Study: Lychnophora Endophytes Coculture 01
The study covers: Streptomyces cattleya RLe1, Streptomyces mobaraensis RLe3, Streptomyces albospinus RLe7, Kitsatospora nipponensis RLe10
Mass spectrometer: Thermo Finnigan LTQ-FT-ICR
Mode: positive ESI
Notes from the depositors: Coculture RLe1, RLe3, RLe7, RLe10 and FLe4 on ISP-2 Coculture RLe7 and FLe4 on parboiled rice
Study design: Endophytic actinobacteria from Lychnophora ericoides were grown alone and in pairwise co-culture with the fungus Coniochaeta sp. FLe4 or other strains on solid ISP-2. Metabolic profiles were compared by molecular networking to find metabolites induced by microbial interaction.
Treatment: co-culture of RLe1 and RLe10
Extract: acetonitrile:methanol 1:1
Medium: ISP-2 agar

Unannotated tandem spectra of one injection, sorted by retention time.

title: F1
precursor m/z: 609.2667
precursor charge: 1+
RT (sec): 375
| ProductMz | rel_int % |
| :--- | :--- |
| 203.125 | 100 |
| 591.015 | 55 |
| 407.174 | 51 |
| 204.122 | 28 |
| 406.242 | 20 |
| 592.154 | 17 |
| 589.351 | 12 |
| 590.234 | 10 |
| 186.074 | 10 |
| 593.315 | 9 |
END

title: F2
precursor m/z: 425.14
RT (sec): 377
| ProductMz | rel_int % |
| :--- | :--- |
| 406.142 | 100 |
| 405.130 | 93 |
| 407.204 | 73 |
| 408.213 | 55 |
| 336.012 | 33 |
| 345.236 | 30 |
| 409.135 | 28 |
| 366.995 | 27 |
| 334.954 | 20 |
| 381.108 | 19 |
END

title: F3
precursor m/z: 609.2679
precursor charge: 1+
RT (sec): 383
| ProductMz | rel_int % |
| :--- | :--- |
| 203.124 | 100 |
| 407.152 | 49 |
| 204.112 | 31 |
| 590.623 | 28 |
| 591.340 | 21 |
| 406.208 | 20 |
| 589.180 | 14 |
| 592.284 | 12 |
| 186.021 | 10 |
| 593.311 | 8 |
END

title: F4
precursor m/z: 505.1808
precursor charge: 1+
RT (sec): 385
| ProductMz | rel_int % |
| :--- | :--- |
| 493.877 | 100 |
| 485.296 | 40 |
| 487.255 | 29 |
| 486.292 | 29 |
| 488.206 | 18 |
| 489.856 | 13 |
| 489.224 | 12 |
| 491.650 | 12 |
| 281.107 | 10 |
| 324.947 | 9 |
END

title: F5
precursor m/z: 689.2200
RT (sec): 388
| ProductMz | rel_int % |
| :--- | :--- |
| 629.260 | 100 |
| 509.178 | 92 |
| 527.167 | 62 |
| 671.310 | 28 |
| 630.247 | 26 |
| 510.193 | 19 |
| 670.543 | 18 |
| 365.136 | 18 |
| 347.161 | 16 |
| 582.301 | 14 |
END

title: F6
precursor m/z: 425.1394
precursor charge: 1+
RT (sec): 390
| ProductMz | rel_int % |
| :--- | :--- |
| 406.157 | 100 |
| 405.140 | 94 |
| 407.135 | 69 |
| 408.077 | 61 |
| 336.239 | 42 |
| 345.203 | 34 |
| 409.090 | 33 |
| 334.186 | 26 |
| 335.323 | 22 |
| 367.087 | 19 |
END

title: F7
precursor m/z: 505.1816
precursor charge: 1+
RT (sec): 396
| ProductMz | rel_int % |
| :--- | :--- |
| 494.017 | 100 |
| 485.256 | 45 |
| 487.291 | 34 |
| 486.269 | 30 |
| 488.278 | 22 |
| 489.382 | 19 |
| 324.961 | 13 |
| 472.197 | 10 |
| 281.147 | 10 |
| 387.202 | 9 |
END

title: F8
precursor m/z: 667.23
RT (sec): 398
| ProductMz | rel_int % |
| :--- | :--- |
| 486.815 | 100 |
| 648.349 | 60 |
| 353.135 | 53 |
| 649.282 | 45 |
| 647.419 | 41 |
| 325.075 | 39 |
| 650.242 | 31 |
| 509.196 | 30 |
| 607.392 | 30 |
| 651.324 | 22 |
END

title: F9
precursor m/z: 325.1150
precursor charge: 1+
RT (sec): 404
| ProductMz | rel_int % |
| :--- | :--- |
| 145.061 | 100 |
| 270.941 | 73 |
| 288.991 | 35 |
| 127.070 | 29 |
| 211.042 | 24 |
| 307.245 | 22 |
| 85.095 | 20 |
| 295.117 | 19 |
| 306.215 | 18 |
| 281.100 | 14 |
END

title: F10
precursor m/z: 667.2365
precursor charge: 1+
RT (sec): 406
| ProductMz | rel_int % |
| :--- | :--- |
| 486.857 | 100 |
| 353.130 | 84 |
| 648.274 | 75 |
| 647.217 | 71 |
| 649.301 | 56 |
| 325.181 | 50 |
| 509.153 | 47 |
| 650.296 | 46 |
| 607.361 | 40 |
| 651.363 | 28 |
END

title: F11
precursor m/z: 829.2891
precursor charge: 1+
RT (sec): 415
| ProductMz | rel_int % |
| :--- | :--- |
| 811.408 | 100 |
| 810.270 | 99 |
| 648.820 | 90 |
| 809.363 | 75 |
| 486.928 | 50 |
| 485.005 | 43 |
| 812.390 | 42 |
| 325.065 | 39 |
| 486.156 | 30 |
| 309.356 | 27 |
END

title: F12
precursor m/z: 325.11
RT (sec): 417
| ProductMz | rel_int % |
| :--- | :--- |
| 144.976 | 100 |
| 270.990 | 74 |
| 289.012 | 30 |
| 126.989 | 27 |
| 211.057 | 25 |
| 306.105 | 24 |
| 281.131 | 22 |
| 307.087 | 22 |
| 295.106 | 19 |
| 85.057 | 19 |
END

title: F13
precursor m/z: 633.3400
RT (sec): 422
| ProductMz | rel_int % |
| :--- | :--- |
| 615.243 | 100 |
| 614.247 | 94 |
| 616.251 | 72 |
| 613.273 | 72 |
| 601.198 | 41 |
| 617.277 | 40 |
| 597.254 | 29 |
| 290.169 | 24 |
| 321.255 | 22 |
| 543.204 | 20 |
END

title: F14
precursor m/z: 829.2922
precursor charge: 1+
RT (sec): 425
| ProductMz | rel_int % |
| :--- | :--- |
| 486.762 | 100 |
| 648.843 | 85 |
| 810.271 | 79 |
| 809.177 | 67 |
| 811.334 | 55 |
| 812.366 | 36 |
| 325.250 | 35 |
| 485.069 | 28 |
| 666.993 | 19 |
| 795.261 | 19 |
END

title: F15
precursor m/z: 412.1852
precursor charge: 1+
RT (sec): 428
| ProductMz | rel_int % |
| :--- | :--- |
| 293.114 | 100 |
| 394.241 | 48 |
| 276.184 | 43 |
| 393.289 | 31 |
| 395.234 | 22 |
| 311.129 | 20 |
| 294.130 | 16 |
| 351.120 | 15 |
| 392.168 | 12 |
| 350.398 | 9 |
END

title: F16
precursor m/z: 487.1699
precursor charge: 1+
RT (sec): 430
| ProductMz | rel_int % |
| :--- | :--- |
| 467.165 | 100 |
| 425.109 | 98 |
| 468.184 | 51 |
| 469.189 | 46 |
| 325.044 | 33 |
| 470.262 | 30 |
| 426.180 | 28 |
| 455.120 | 26 |
| 471.274 | 11 |
| 449.195 | 10 |
END

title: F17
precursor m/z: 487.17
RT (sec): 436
| ProductMz | rel_int % |
| :--- | :--- |
| 425.166 | 100 |
| 467.165 | 97 |
| 468.251 | 51 |
| 469.233 | 38 |
| 470.231 | 31 |
| 455.126 | 29 |
| 426.180 | 28 |
| 325.061 | 27 |
| 471.168 | 12 |
| 427.223 | 10 |
END

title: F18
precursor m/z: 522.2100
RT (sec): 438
| ProductMz | rel_int % |
| :--- | :--- |
| 486.842 | 100 |
| 325.003 | 76 |
| 503.265 | 64 |
| 504.248 | 53 |
| 505.212 | 44 |
| 502.279 | 40 |
| 486.217 | 19 |
| 357.271 | 14 |
| 506.255 | 13 |
| 341.206 | 13 |
END

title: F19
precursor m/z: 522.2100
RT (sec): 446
| ProductMz | rel_int % |
| :--- | :--- |
| 486.792 | 100 |
| 324.990 | 67 |
| 503.232 | 42 |
| 504.195 | 37 |
| 505.144 | 35 |
| 502.158 | 28 |
| 506.182 | 15 |
| 341.202 | 10 |
| 488.012 | 9 |
| 298.893 | 8 |
END

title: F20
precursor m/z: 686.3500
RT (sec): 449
| ProductMz | rel_int % |
| :--- | :--- |
| 581.258 | 100 |
| 668.308 | 50 |
| 648.834 | 50 |
| 486.874 | 43 |
| 515.387 | 42 |
| 582.309 | 31 |
| 669.326 | 30 |
| 667.266 | 29 |
| 434.323 | 20 |
| 325.000 | 20 |
END

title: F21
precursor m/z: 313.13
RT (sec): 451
| ProductMz | rel_int % |
| :--- | :--- |
| 281.126 | 100 |
| 132.045 | 87 |
| 296.146 | 72 |
| 294.136 | 56 |
| 295.109 | 53 |
| 293.138 | 48 |
| 166.171 | 35 |
| 279.166 | 34 |
| 175.060 | 25 |
| 197.207 | 23 |
END

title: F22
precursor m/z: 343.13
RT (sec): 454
| ProductMz | rel_int % |
| :--- | :--- |
| 325.126 | 100 |
| 326.119 | 98 |
| 162.053 | 81 |
| 106.091 | 79 |
| 324.137 | 76 |
| 327.172 | 75 |
| 309.127 | 63 |
| 228.127 | 54 |
| 323.246 | 36 |
| 211.121 | 36 |
END

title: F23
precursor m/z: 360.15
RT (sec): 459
| ProductMz | rel_int % |
| :--- | :--- |
| 324.978 | 100 |
| 342.207 | 31 |
| 343.201 | 23 |
| 341.158 | 21 |
| 281.131 | 17 |
| 326.068 | 14 |
| 340.152 | 13 |
| 213.111 | 11 |
| 272.054 | 11 |
| 228.141 | 11 |
END

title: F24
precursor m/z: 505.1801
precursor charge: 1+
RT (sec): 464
| ProductMz | rel_int % |
| :--- | :--- |
| 486.289 | 100 |
| 487.191 | 85 |
| 488.156 | 76 |
| 489.113 | 54 |
| 325.068 | 49 |
| 281.133 | 34 |
| 387.180 | 31 |
| 472.198 | 27 |
| 417.224 | 23 |
| 310.253 | 20 |
END

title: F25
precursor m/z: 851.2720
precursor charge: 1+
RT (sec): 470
| ProductMz | rel_int % |
| :--- | :--- |
| 791.261 | 100 |
| 689.230 | 70 |
| 671.229 | 55 |
| 792.257 | 31 |
| 527.189 | 24 |
| 690.282 | 20 |
| 509.197 | 18 |
| 833.309 | 15 |
| 672.275 | 15 |
| 832.551 | 8 |
END

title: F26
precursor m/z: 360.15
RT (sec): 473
| ProductMz | rel_int % |
| :--- | :--- |
| 325.042 | 100 |
| 342.196 | 36 |
| 343.206 | 33 |
| 341.169 | 25 |
| 281.095 | 18 |
| 326.036 | 16 |
| 228.118 | 15 |
| 340.167 | 14 |
| 272.158 | 13 |
| 213.082 | 13 |
END

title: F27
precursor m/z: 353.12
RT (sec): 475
| ProductMz | rel_int % |
| :--- | :--- |
| 321.095 | 100 |
| 272.136 | 68 |
| 261.068 | 67 |
| 275.076 | 61 |
| 337.052 | 59 |
| 319.054 | 58 |
| 292.999 | 41 |
| 264.184 | 39 |
| 263.146 | 32 |
| 335.165 | 29 |
END

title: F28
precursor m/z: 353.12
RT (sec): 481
| ProductMz | rel_int % |
| :--- | :--- |
| 321.121 | 100 |
| 261.089 | 75 |
| 272.190 | 74 |
| 275.090 | 74 |
| 337.079 | 68 |
| 319.063 | 65 |
| 293.039 | 45 |
| 263.161 | 39 |
| 264.163 | 37 |
| 336.309 | 32 |
END

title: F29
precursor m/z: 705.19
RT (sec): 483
| ProductMz | rel_int % |
| :--- | :--- |
| 685.399 | 100 |
| 670.467 | 76 |
| 686.323 | 57 |
| 687.266 | 51 |
| 684.391 | 50 |
| 688.278 | 31 |
| 543.106 | 20 |
| 645.272 | 20 |
| 614.162 | 19 |
| 525.144 | 18 |
END

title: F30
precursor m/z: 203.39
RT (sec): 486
| ProductMz | rel_int % |
| :--- | :--- |
| 86.029 | 100 |
| 188.035 | 97 |
| 187.043 | 60 |
| 185.028 | 43 |
| 193.862 | 41 |
| 186.039 | 37 |
| 192.973 | 29 |
| 132.141 | 19 |
| 134.112 | 18 |
| 175.020 | 14 |
END
